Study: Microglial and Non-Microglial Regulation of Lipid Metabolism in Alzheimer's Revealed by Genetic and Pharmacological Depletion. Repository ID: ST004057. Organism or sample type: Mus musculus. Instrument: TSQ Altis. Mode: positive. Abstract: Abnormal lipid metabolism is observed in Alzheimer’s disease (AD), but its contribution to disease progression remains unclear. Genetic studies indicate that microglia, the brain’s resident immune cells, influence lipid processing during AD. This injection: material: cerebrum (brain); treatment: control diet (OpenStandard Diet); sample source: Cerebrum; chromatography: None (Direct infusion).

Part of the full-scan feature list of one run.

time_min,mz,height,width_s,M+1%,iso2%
0.03,577.5,2.5e6,7,47,29
0.03,271.0,1.2e6,4,-,-
0.03,552.5,6.0e5,7,43,-
0.03,453.7,5.0e5,6,-,-
0.03,446.4,4.6e5,6,-,-
0.03,486.8,4.5e5,6,-,-
0.03,599.4,4.5e5,7,-,-
0.03,493.4,3.3e5,5,-,-
0.03,467.9,3.3e5,9,-,-
0.03,424.0,3.3e5,7,-,-
0.03,275.9,2.8e5,3,-,-
0.03,588.5,2.3e5,8,-,-
0.03,585.7,2.2e5,5,-,-
0.03,586.4,2.1e5,8,-,-
0.03,559.8,1.9e5,5,-,-
0.03,573.4,1.8e5,9,-,-
0.03,555.7,1.7e5,8,-,-
0.03,590.1,1.4e5,5,-,-
0.03,162.0,3.6e4,7,-,-
0.05,276.8,2.2e6,3,8,-
0.05,323.0,2.2e6,4,31,-
0.05,156.9,2.2e6,5,-,-
0.05,235.0,1.9e6,8,8,25
0.05,177.0,1.2e6,9,-,-
0.05,180.9,9.1e5,5,-,-
0.05,582.2,2.3e5,9,-,-
0.05,203.0,2.1e5,6,-,-
0.05,541.2,2.0e5,8,-,-
0.05,542.2,2.0e5,9,-,-
0.05,571.0,1.9e5,7,-,-
0.06,428.8,1.8e6,4,17,-
0.06,198.9,1.7e6,5,-,-
0.06,249.1,1.6e6,4,-,-
0.06,251.0,1.6e6,4,12,-
0.06,174.9,1.3e6,5,-,-
0.06,345.8,1.0e6,4,-,-
0.06,576.5,7.8e5,5,-,-
0.06,219.0,7.7e5,8,-,-
0.06,347.0,7.6e5,4,-,-
0.06,575.6,7.1e5,5,-,-
